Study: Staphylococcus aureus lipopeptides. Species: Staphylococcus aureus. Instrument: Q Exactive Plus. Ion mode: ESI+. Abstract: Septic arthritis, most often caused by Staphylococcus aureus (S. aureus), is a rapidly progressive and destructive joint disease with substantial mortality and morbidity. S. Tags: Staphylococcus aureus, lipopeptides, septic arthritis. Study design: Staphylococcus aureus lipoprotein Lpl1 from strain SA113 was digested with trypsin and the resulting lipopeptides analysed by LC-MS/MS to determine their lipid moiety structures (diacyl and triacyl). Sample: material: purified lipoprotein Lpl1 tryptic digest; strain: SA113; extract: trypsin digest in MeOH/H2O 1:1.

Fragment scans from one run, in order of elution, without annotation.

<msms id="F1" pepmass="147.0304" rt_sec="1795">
<mz>64.9272 106.9041 119.0849 122.0187 123.9640 124.0145 142.0250 147.0309</mz>
<RelativeIntensity>5 5 3 7 44 100 19 6</RelativeIntensity>
</msms>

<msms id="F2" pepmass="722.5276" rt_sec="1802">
<mz>60.0808 347.2906 397.2732 398.2764 399.2702 439.2021 495.2641 496.2644 551.3262 552.3309 607.3881</mz>
<RelativeIntensity>53 5 100 37 4 5 45 7 23 5 5</RelativeIntensity>
</msms>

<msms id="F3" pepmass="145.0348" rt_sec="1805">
<mz>57.0700 62.9290 88.1118 97.0074 102.1274 103.9550 121.9657 122.0188 140.0293</mz>
<RelativeIntensity>3 8 12 5 2 3 79 100 7</RelativeIntensity>
</msms>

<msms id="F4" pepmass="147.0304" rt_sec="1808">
<mz>64.9272 106.9041 119.0851 122.0189 123.9640 124.0145 142.0251 147.0304</mz>
<RelativeIntensity>4 5 3 6 42 100 16 6</RelativeIntensity>
</msms>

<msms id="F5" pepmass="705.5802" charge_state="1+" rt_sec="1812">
<mz>60.0808 87.0436 158.9634 174.2018 453.2996 454.3023 495.2656 496.2649 551.3257 705.5802</mz>
<RelativeIntensity>1 1 1 1 2 1 1 1 1 100</RelativeIntensity>
</msms>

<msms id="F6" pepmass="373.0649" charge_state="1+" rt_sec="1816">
<mz>54.9384 71.9959 151.9723 151.9846 175.0006 193.0101 246.7389 247.9664 265.9764 368.8938</mz>
<RelativeIntensity>4 100 4 8 23 15 5 6 10 5</RelativeIntensity>
</msms>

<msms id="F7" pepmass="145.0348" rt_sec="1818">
<mz>57.0700 62.9290 88.1117 97.0073 103.9553 117.0695 121.9657 122.0188 140.0293 145.0345</mz>
<RelativeIntensity>4 8 12 4 3 2 70 100 8 2</RelativeIntensity>
</msms>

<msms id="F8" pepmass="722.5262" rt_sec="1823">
<mz>60.0808 397.2731 398.2767 399.2736 439.2015 495.2634 496.2676 551.3271 607.3893</mz>
<RelativeIntensity>47 100 34 4 5 34 4 21 5</RelativeIntensity>
</msms>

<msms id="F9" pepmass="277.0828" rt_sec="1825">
<mz>57.0700 97.1223 99.0034 99.9867 100.9986 107.8454 165.0548 193.1223 221.1165 235.1689 259.1662</mz>
<RelativeIntensity>50 6 8 7 11 6 32 9 100 49 6</RelativeIntensity>
</msms>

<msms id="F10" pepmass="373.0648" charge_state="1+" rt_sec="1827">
<mz>51.0451 71.9929 71.9974 124.0292 133.9743 151.9845 173.8874 175.0008 193.0110 247.9675 265.9779 283.2626</mz>
<RelativeIntensity>6 42 100 6 8 13 9 25 37 7 9 7</RelativeIntensity>
</msms>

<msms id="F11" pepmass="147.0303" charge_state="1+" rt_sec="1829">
<mz>64.9272 106.9042 119.0848 122.0187 123.9639 124.0145 142.0250 147.0305</mz>
<RelativeIntensity>4 4 2 7 35 100 18 5</RelativeIntensity>
</msms>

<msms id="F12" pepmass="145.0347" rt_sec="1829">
<mz>57.0699 62.9290 88.1117 97.0072 121.9657 122.0188 140.0292 145.0348</mz>
<RelativeIntensity>3 6 9 4 53 100 8 2</RelativeIntensity>
</msms>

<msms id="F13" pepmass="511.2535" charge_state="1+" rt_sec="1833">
<mz>149.0118 323.2242 341.2351 342.2400 359.2455 360.2493 397.2616 415.2695</mz>
<RelativeIntensity>3 24 100 10 39 4 15 3</RelativeIntensity>
</msms>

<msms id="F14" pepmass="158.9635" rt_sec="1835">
<mz>57.0700 58.9605 60.0444 64.9773 97.9909 98.9839 99.9866 115.9638 116.0015 116.9717 117.9970 133.9739 134.0120 136.0076 137.0282 155.0387</mz>
<RelativeIntensity>2 100 2 52 3 4 18 10 10 5 12 7 11 8 5 4</RelativeIntensity>
</msms>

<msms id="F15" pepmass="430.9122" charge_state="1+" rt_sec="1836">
<mz>64.9773 158.9635</mz>
<RelativeIntensity>46 100</RelativeIntensity>
</msms>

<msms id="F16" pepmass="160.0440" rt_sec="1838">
<mz>58.9605 64.9773 99.9865 117.9971 136.0077 137.0282 138.0337 155.0388</mz>
<RelativeIntensity>100 5 18 12 4 6 5 5</RelativeIntensity>
</msms>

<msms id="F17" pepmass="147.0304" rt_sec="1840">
<mz>64.9271 106.9041 122.0188 123.9640 124.0145 142.0251 147.0305</mz>
<RelativeIntensity>2 3 7 23 100 17 5</RelativeIntensity>
</msms>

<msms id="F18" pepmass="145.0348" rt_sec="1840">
<mz>62.9290 88.1117 97.0073 121.9657 122.0188 140.0293 145.0349</mz>
<RelativeIntensity>4 5 4 32 100 8 2</RelativeIntensity>
</msms>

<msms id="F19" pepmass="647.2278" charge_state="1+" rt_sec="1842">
<mz>52.0259 73.0553 89.0592 97.0258 158.9633 221.8329 225.9772 266.9754 365.2146 381.2961 382.3026 533.3074</mz>
<RelativeIntensity>2 28 4 12 3 3 3 3 3 100 10 5</RelativeIntensity>
</msms>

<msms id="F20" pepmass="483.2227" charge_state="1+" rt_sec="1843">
<mz>89.0593 133.0855 149.0118 295.1931 313.2039 314.2076 331.2143 332.2176 339.2204 354.2303 369.2296 370.2330 387.2411</mz>
<RelativeIntensity>6 2 3 17 100 7 66 7 2 2 26 2 5</RelativeIntensity>
</msms>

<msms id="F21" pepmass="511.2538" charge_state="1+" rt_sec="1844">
<mz>323.2243 324.2303 341.2350 342.2384 359.2455 360.2489 364.2514 397.2616 398.2649 415.2716</mz>
<RelativeIntensity>20 2 100 11 38 3 2 14 2 4</RelativeIntensity>
</msms>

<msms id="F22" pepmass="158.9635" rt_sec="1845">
<mz>57.0700 58.9605 64.9773 97.9910 98.9837 99.9866 115.9637 116.0014 117.9973 133.9750 134.0119 136.0076 137.0280 154.0182 155.0387</mz>
<RelativeIntensity>3 100 18 5 3 16 8 10 12 5 12 8 5 2 3</RelativeIntensity>
</msms>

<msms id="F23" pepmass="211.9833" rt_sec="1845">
<mz>58.9605 72.0635 72.0679 76.9708 97.9911 99.9866 115.9636 116.0015 117.9971 133.9742 134.0119 136.0077 137.0282 152.0226 154.0181 155.0387 188.9671 206.9779</mz>
<RelativeIntensity>52 32 6 18 11 17 57 21 39 28 30 100 21 7 50 11 17 29</RelativeIntensity>
</msms>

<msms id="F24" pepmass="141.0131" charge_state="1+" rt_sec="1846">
<mz>58.9605 99.0029 99.9865 100.1116 100.8941 116.9715 117.9971 118.9669 136.0078</mz>
<RelativeIntensity>100 3 16 6 2 11 9 5 2</RelativeIntensity>
</msms>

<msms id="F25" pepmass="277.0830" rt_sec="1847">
<mz>57.0700 73.0714 99.0029 99.9861 100.9989 117.9971 121.9575 139.9680 157.9783 159.9741 165.0536 175.9884 180.9945 183.0508 193.1214 206.9766 221.1162 235.1689</mz>
<RelativeIntensity>43 54 35 7 9 9 35 57 34 33 11 7 9 7 12 6 100 59</RelativeIntensity>
</msms>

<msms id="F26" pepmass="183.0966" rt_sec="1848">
<mz>58.9605 73.0086 73.0132 80.9926 97.0074 99.0029 99.9865 117.0135 117.9972 122.0185 140.0292 141.9206 142.0250 159.9310 176.9782 179.0601</mz>
<RelativeIntensity>9 3 5 3 8 100 10 4 6 2 12 12 17 9 2 6</RelativeIntensity>
</msms>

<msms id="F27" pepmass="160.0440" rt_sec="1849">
<mz>58.9605 64.9774 99.9866 117.9971 136.0076 137.0282 138.0337 155.0388</mz>
<RelativeIntensity>100 2 20 11 3 5 4 4</RelativeIntensity>
</msms>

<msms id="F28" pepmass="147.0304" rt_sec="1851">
<mz>122.0188 123.0224 123.9640 124.0145 142.0250 147.0306</mz>
<RelativeIntensity>7 2 15 100 18 6</RelativeIntensity>
</msms>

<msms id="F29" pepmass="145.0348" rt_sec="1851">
<mz>97.0072 121.9657 122.0188 140.0293 145.0347</mz>
<RelativeIntensity>4 19 100 8 3</RelativeIntensity>
</msms>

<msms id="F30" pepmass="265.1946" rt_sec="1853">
<mz>97.0073 125.9535 127.9534 139.9763 141.9590 145.9648 147.9853 156.9975 181.0025 182.0219 199.0443 200.9452 223.0501 223.9610 226.9608 240.9765 241.0912 241.9775</mz>
<RelativeIntensity>100 9 51 29 8 19 35 11 30 7 26 26 12 56 7 47 20 10</RelativeIntensity>
</msms>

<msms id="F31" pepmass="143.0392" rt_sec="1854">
<mz>58.0652 78.9968 88.1117 97.0073 100.1116 102.0127 102.8923 118.9669 120.0232 138.0337</mz>
<RelativeIntensity>3 4 2 18 10 4 3 5 100 58</RelativeIntensity>
</msms>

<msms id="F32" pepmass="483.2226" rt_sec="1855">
<mz>89.0594 133.0851 290.8931 295.1937 308.9030 313.2038 314.2086 331.2143 332.2184 369.2302 387.2403 402.8903</mz>
<RelativeIntensity>6 4 9 14 14 100 10 65 6 25 6 8</RelativeIntensity>
</msms>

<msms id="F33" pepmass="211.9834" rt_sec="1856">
<mz>58.9605 72.0650 72.0695 76.9708 97.9910 99.9867 115.9637 116.0014 116.9721 117.9971 133.9742 134.0122 136.0077 137.0280 154.0182 155.0384 188.9672 206.9778</mz>
<RelativeIntensity>28 15 5 10 5 11 100 15 7 19 52 15 48 9 24 5 11 12</RelativeIntensity>
</msms>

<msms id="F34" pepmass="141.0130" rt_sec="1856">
<mz>57.9349 58.9605 59.9303 74.0962 98.8970 99.0029 99.9865 100.1117 100.8940 116.9715 117.9747 117.9971 118.9669 136.0077</mz>
<RelativeIntensity>6 100 3 2 3 7 17 7 5 45 2 9 23 3</RelativeIntensity>
</msms>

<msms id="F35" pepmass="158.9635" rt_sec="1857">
<mz>58.9605 64.9773 97.9909 99.9866 115.9638 116.0016 116.9714 117.9973 125.9843 127.9798 132.9902 133.9743 134.0120 134.9734 135.9700 136.0080 137.0281 155.0383</mz>
<RelativeIntensity>100 11 4 19 26 9 9 12 4 7 4 15 10 4 6 7 6 4</RelativeIntensity>
</msms>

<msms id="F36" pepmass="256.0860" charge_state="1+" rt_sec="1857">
<mz>57.0700 85.0495 95.0844 99.9871 117.9590 118.9592 119.9566 135.9697 136.9701 137.9672 160.9831 174.9625 192.0314 232.9535 233.9491 249.9619 250.9637 251.9600</mz>
<RelativeIntensity>5 3 3 3 100 44 87 57 40 61 3 3 3 13 5 3 19 18</RelativeIntensity>
</msms>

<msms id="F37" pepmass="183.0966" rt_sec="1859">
<mz>58.9605 97.0071 99.0029 99.9866 117.9969 121.9575 140.0293 141.9204 142.0250 159.9309 179.0597 183.1002</mz>
<RelativeIntensity>4 7 100 6 4 3 13 16 14 12 4 3</RelativeIntensity>
</msms>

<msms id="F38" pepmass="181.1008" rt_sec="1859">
<mz>58.9604 78.9968 97.0073 99.9866 116.0014 116.9712 117.0218 117.9969 135.0327 138.0337 139.9235 139.9872 140.0291 157.9339 174.9843 175.9836 176.9805</mz>
<RelativeIntensity>8 5 100 10 3 6 3 6 6 9 18 3 14 14 10 3 15</RelativeIntensity>
</msms>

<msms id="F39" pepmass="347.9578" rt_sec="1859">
<mz>170.9125 233.0689 251.0822 321.9130</mz>
<RelativeIntensity>65 100 65 64</RelativeIntensity>
</msms>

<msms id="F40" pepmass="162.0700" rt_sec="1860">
<mz>72.0349 78.9967 97.0073 102.0128 120.0231 121.9572 138.0336 139.0343 139.9675 139.9767 140.0292 157.9785</mz>
<RelativeIntensity>9 5 42 3 100 4 20 3 3 4 10 2</RelativeIntensity>
</msms>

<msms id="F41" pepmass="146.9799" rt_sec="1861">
<mz>64.9272 105.9533 106.9044 122.0188 123.0222 123.9640 124.0145 142.0250 146.9804</mz>
<RelativeIntensity>7 4 4 7 2 68 100 16 2</RelativeIntensity>
</msms>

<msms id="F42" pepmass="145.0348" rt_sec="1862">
<mz>62.9290 88.1117 97.0073 103.9552 121.9657 122.0188 140.0292 145.0346</mz>
<RelativeIntensity>11 4 4 5 93 100 8 2</RelativeIntensity>
</msms>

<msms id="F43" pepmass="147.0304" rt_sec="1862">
<mz>64.9272 97.0071 105.9537 106.9042 119.0852 122.0187 123.9640 124.0145 142.0250 147.0303</mz>
<RelativeIntensity>11 2 3 5 4 5 100 95 16 5</RelativeIntensity>
</msms>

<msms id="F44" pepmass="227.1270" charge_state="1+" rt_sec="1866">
<mz>72.0432 121.0643 133.9696 151.9796 163.9356</mz>
<RelativeIntensity>100 5 7 8 5</RelativeIntensity>
</msms>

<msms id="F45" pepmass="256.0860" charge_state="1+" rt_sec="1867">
<mz>57.0699 119.9566 135.9698 223.2562</mz>
<RelativeIntensity>100 77 89 76</RelativeIntensity>
</msms>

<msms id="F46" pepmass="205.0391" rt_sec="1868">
<mz>121.9655 139.9762 162.9920 163.0896 182.0229</mz>
<RelativeIntensity>11 100 28 5 34</RelativeIntensity>
</msms>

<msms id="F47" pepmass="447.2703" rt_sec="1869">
<mz>89.9594 335.1490 444.7847 447.2696</mz>
<RelativeIntensity>1 2 1 100</RelativeIntensity>
</msms>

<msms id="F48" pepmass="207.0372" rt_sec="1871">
<mz>123.9641 139.9760 141.9745 164.9903 184.0213 207.0362</mz>
<RelativeIntensity>13 7 100 28 41 3</RelativeIntensity>
</msms>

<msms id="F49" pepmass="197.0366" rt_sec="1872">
<mz>81.0787 108.0275 111.9840 113.9632 114.9835 122.0189 124.0145 129.9945 130.9785 131.9737 132.9941 133.9689 148.9889 149.9841 156.0086 156.0264 173.0002</mz>
<RelativeIntensity>5 5 46 30 8 12 12 20 71 29 31 8 100 7 6 8 7</RelativeIntensity>
</msms>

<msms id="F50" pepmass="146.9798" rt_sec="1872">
<mz>64.9272 105.9534 121.9657 122.9694 123.9640 124.0145 142.0250 146.9799</mz>
<RelativeIntensity>11 4 2 2 100 12 2 4</RelativeIntensity>
</msms>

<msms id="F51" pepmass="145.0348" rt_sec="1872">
<mz>62.9290 103.9551 121.9657 122.0188</mz>
<RelativeIntensity>11 4 100 12</RelativeIntensity>
</msms>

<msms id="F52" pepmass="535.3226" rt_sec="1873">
<mz>77.8876 122.8650 141.0818 150.8329 157.1239 254.0970 376.8839 386.3123 393.9019 394.8971 470.8734 488.8811 523.4970 535.3217</mz>
<RelativeIntensity>1 1 2 2 1 1 7 1 2 13 2 6 2 100</RelativeIntensity>
</msms>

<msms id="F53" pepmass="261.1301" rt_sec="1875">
<mz>70.0016 88.0942 123.9543 124.9559 141.9650 143.9601 204.2482 214.8979 237.9464 261.1299</mz>
<RelativeIntensity>1 1 50 6 17 4 1 1 6 100</RelativeIntensity>
</msms>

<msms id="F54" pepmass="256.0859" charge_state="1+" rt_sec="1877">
<mz>117.9591 119.9568 133.9415</mz>
<RelativeIntensity>91 100 74</RelativeIntensity>
</msms>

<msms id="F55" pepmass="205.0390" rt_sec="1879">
<mz>121.9653 139.9762 162.9920 163.0891 182.0229 205.0389</mz>
<RelativeIntensity>13 100 29 3 41 8</RelativeIntensity>
</msms>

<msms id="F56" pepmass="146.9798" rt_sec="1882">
<mz>64.9271 105.9533 106.9041 119.0851 122.9692 123.9639 124.0145 142.0250 146.9797</mz>
<RelativeIntensity>10 4 3 3 2 100 23 4 3</RelativeIntensity>
</msms>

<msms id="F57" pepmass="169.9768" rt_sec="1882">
<mz>63.0180 72.0442 89.0705 125.9523</mz>
<RelativeIntensity>11 50 100 14</RelativeIntensity>
</msms>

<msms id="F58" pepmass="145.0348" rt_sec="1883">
<mz>62.9290 88.1117 103.9553 121.9656 122.0188</mz>
<RelativeIntensity>12 2 3 100 28</RelativeIntensity>
</msms>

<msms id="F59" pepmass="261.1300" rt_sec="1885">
<mz>123.9543 124.9555 141.9650 142.9654 143.0411 143.9603 206.0027 237.9467 261.1299</mz>
<RelativeIntensity>43 4 13 1 1 4 1 4 100</RelativeIntensity>
</msms>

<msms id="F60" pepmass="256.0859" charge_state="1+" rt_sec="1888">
<mz>52.0416 72.0372 72.0418 154.8236</mz>
<RelativeIntensity>6 100 56 7</RelativeIntensity>
</msms>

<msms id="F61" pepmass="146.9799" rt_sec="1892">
<mz>64.9272 105.9533 106.9041 119.0853 122.0184 123.9640 124.0145 142.0246 146.9799</mz>
<RelativeIntensity>11 4 5 7 3 100 30 5 3</RelativeIntensity>
</msms>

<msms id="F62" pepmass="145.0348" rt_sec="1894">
<mz>62.9290 88.1117 97.0072 103.9552 117.0693 121.9657 122.0188 140.0289</mz>
<RelativeIntensity>12 4 2 3 3 100 43 2</RelativeIntensity>
</msms>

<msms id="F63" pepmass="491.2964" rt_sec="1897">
<mz>71.9255 71.9295 71.9332 491.2959</mz>
<RelativeIntensity>6 13 2 100</RelativeIntensity>
</msms>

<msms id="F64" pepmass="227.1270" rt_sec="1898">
<mz>70.9589 73.0138 115.9588 119.0182 121.0646 133.9694 151.9800</mz>
<RelativeIntensity>11 100 14 11 44 61 15</RelativeIntensity>
</msms>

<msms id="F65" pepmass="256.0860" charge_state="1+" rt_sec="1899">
<mz>72.9860 112.9504 165.9478 172.9982</mz>
<RelativeIntensity>100 10 12 11</RelativeIntensity>
</msms>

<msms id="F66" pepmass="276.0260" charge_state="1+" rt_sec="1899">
<mz>57.0700 61.9465 72.0404 103.8587 173.1317 175.1109 247.2056</mz>
<RelativeIntensity>40 4 100 4 4 6 43</RelativeIntensity>
</msms>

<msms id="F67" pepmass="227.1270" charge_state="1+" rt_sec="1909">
<mz>115.9587 121.0642 132.9725 133.9695 151.9797 198.0422</mz>
<RelativeIntensity>33 80 27 100 35 20</RelativeIntensity>
</msms>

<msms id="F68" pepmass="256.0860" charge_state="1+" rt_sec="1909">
<mz>57.0700 72.0430 106.0666 145.1567 146.0027</mz>
<RelativeIntensity>9 100 4 4 4</RelativeIntensity>
</msms>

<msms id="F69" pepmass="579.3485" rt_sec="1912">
<mz>67.0587 71.9849 158.9636 254.0663 299.1182 579.3485</mz>
<RelativeIntensity>1 20 1 1 1 100</RelativeIntensity>
</msms>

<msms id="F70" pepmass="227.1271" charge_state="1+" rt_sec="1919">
<mz>58.9899 113.9629 121.0644 132.9726 133.9697 135.1407 150.9133 151.9801 223.8207</mz>
<RelativeIntensity>22 23 100 37 94 21 20 26 19</RelativeIntensity>
</msms>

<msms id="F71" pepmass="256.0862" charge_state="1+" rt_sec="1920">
<mz>57.0699 74.2836 74.2871 217.6708 232.2854</mz>
<RelativeIntensity>35 100 79 39 45</RelativeIntensity>
</msms>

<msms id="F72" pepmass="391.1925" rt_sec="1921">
<mz>69.8962 71.0854 149.0228 221.9492 277.0943 391.1924</mz>
<RelativeIntensity>1 1 16 1 2 100</RelativeIntensity>
</msms>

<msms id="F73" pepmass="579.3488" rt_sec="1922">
<mz>71.9880 158.9644 399.0846 571.3911 579.3485</mz>
<RelativeIntensity>22 1 1 1 100</RelativeIntensity>
</msms>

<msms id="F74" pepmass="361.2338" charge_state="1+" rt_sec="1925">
<mz>360.2209 361.1432 361.1831 361.2329</mz>
<RelativeIntensity>2 5 13 100</RelativeIntensity>
</msms>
